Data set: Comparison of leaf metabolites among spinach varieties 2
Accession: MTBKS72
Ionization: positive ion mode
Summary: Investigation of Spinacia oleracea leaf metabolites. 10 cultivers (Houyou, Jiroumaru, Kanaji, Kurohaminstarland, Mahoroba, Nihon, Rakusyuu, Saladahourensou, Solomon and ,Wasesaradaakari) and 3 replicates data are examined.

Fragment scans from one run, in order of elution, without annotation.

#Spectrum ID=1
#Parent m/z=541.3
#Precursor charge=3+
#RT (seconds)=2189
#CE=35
491.5/0.14
510.0/0.07
525.8/0.05
583.1/0.02
680.3/0.03
736.8/1.00
737.4/0.08
//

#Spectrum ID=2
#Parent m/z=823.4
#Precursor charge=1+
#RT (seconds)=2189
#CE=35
396.3/0.09
401.1/0.08
425.0/0.07
469.7/0.07
478.4/0.05
493.3/0.09
507.5/0.07
511.2/0.07
528.6/0.16
548.0/0.06
549.0/0.41
553.6/1.00
583.7/0.06
592.5/0.06
649.5/0.08
660.1/0.12
660.8/0.11
670.0/0.05
678.0/0.09
681.8/0.16
682.8/0.28
684.1/0.25
684.9/0.09
703.7/0.05
709.6/0.08
726.8/0.12
734.7/0.23
749.4/0.12
777.1/0.13
781.5/0.22
786.3/0.05
790.4/0.06
801.8/0.12
805.4/0.62
813.9/0.46
814.6/0.10
//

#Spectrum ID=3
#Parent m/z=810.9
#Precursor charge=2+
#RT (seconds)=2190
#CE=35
308.2/0.02
456.3/0.03
666.1/0.12
666.9/0.02
680.1/0.48
681.0/0.07
722.6/0.15
727.6/0.03
736.6/1.00
737.5/0.09
788.2/0.19
789.0/0.03
793.0/0.05
793.7/0.05
801.7/0.04
994.5/0.04
1065.5/0.06
1066.4/0.04
1164.5/0.16
1165.5/0.08
1166.5/0.03
1221.7/0.06
1222.7/0.06
//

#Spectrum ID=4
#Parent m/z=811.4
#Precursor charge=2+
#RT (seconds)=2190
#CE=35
308.2/0.02
456.3/0.03
666.2/0.12
667.1/0.05
671.5/0.02
680.2/0.47
680.9/0.10
681.6/0.04
722.4/0.05
723.1/0.10
727.8/0.05
728.9/0.03
736.8/1.00
737.6/0.26
788.3/0.21
789.2/0.07
793.3/0.06
794.1/0.09
801.8/0.03
802.5/0.04
994.6/0.04
995.6/0.03
1065.5/0.06
1066.5/0.05
1164.6/0.11
1165.6/0.14
1166.6/0.04
1221.7/0.06
1222.5/0.07
1223.7/0.03
//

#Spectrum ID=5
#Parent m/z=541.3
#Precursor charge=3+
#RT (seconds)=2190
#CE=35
491.6/0.15
498.2/0.03
509.9/0.10
525.8/0.08
583.1/0.02
680.3/0.05
736.8/1.00
737.4/0.10
//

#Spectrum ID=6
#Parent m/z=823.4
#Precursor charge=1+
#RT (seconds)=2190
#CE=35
334.8/0.13
369.3/0.03
377.3/0.03
396.5/0.03
397.2/0.05
479.3/0.12
497.0/0.06
546.6/0.09
549.1/0.05
553.4/1.00
557.5/0.10
578.5/0.08
584.5/0.06
608.5/0.10
609.6/0.10
611.4/0.06
633.1/0.09
652.5/0.04
676.5/0.08
726.6/0.16
731.0/0.04
740.1/0.24
747.4/0.22
776.4/0.03
777.1/0.04
782.7/0.06
792.8/0.04
801.5/0.16
804.6/0.04
805.4/0.05
806.4/0.07
808.7/0.05
810.8/0.07
812.4/0.06
813.9/0.41
814.6/0.13
//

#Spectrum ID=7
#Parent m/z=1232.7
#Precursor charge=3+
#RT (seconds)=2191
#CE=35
375.9/0.03
576.9/0.07
682.7/0.14
718.3/0.29
729.6/0.17
811.7/0.19
845.5/0.03
865.0/0.11
964.6/0.17
1008.5/0.07
1077.3/0.07
1092.7/0.41
1191.3/0.02
1193.3/0.18
1211.5/0.72
1212.2/0.06
1273.0/0.25
1366.3/1.00
1367.1/0.47
1415.9/0.48
1416.6/0.14
1489.3/0.92
1546.9/0.31
1594.7/0.05
1595.9/0.08
1629.4/0.27
1638.2/0.22
1638.8/0.15
1645.3/0.17
1646.5/0.06
1711.5/0.03
1712.6/0.08
1724.8/0.08
//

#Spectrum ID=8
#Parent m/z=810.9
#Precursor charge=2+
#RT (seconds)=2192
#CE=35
308.3/0.03
439.3/0.02
665.9/0.09
666.6/0.06
680.1/0.37
680.9/0.06
722.6/0.14
727.7/0.04
736.7/1.00
787.9/0.08
788.5/0.07
793.3/0.07
794.0/0.03
801.6/0.02
994.5/0.03
1065.5/0.08
1066.5/0.03
1164.5/0.18
1165.5/0.08
1221.6/0.08
1222.7/0.05
//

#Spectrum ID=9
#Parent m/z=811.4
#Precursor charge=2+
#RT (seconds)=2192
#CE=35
308.2/0.03
439.0/0.03
666.2/0.15
666.9/0.02
680.2/0.56
681.0/0.13
722.7/0.15
723.5/0.04
727.8/0.05
728.6/0.04
736.3/0.51
737.1/1.00
788.4/0.23
789.2/0.09
793.2/0.07
794.0/0.08
802.0/0.10
994.4/0.03
995.6/0.04
1065.6/0.08
1066.6/0.06
1164.6/0.18
1165.6/0.14
1166.5/0.05
1221.6/0.06
1222.6/0.08
1223.6/0.03
//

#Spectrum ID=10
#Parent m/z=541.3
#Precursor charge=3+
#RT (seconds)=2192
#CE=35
491.5/0.14
498.0/0.04
510.1/0.10
526.0/0.06
583.2/0.03
680.2/0.05
736.8/1.00
737.5/0.13
//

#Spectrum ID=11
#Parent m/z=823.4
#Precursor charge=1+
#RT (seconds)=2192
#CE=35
290.3/0.11
381.2/0.15
396.3/0.21
401.4/0.20
439.5/0.15
463.4/0.23
553.4/0.70
577.2/0.16
579.7/0.25
584.9/0.23
615.6/0.21
657.3/0.38
662.4/0.35
663.5/0.26
668.9/0.63
674.8/0.57
683.2/0.25
683.9/0.47
691.6/0.39
703.0/0.23
708.5/0.12
718.5/0.41
726.2/0.64
739.0/0.49
749.2/0.72
786.2/0.13
790.4/0.26
791.5/0.14
793.5/0.32
795.4/0.52
800.0/0.11
803.2/0.10
804.4/0.22
805.4/1.00
810.4/0.37
813.8/0.52
//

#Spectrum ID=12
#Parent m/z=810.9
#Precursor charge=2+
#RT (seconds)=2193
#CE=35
439.2/0.02
666.0/0.15
667.0/0.03
680.1/0.51
722.3/0.05
723.0/0.11
727.8/0.04
736.6/1.00
737.4/0.13
788.2/0.20
789.0/0.03
792.9/0.03
793.6/0.06
801.8/0.04
994.5/0.04
1065.5/0.09
1066.5/0.04
1164.5/0.19
1165.5/0.10
1166.5/0.03
1221.6/0.07
1222.6/0.04
//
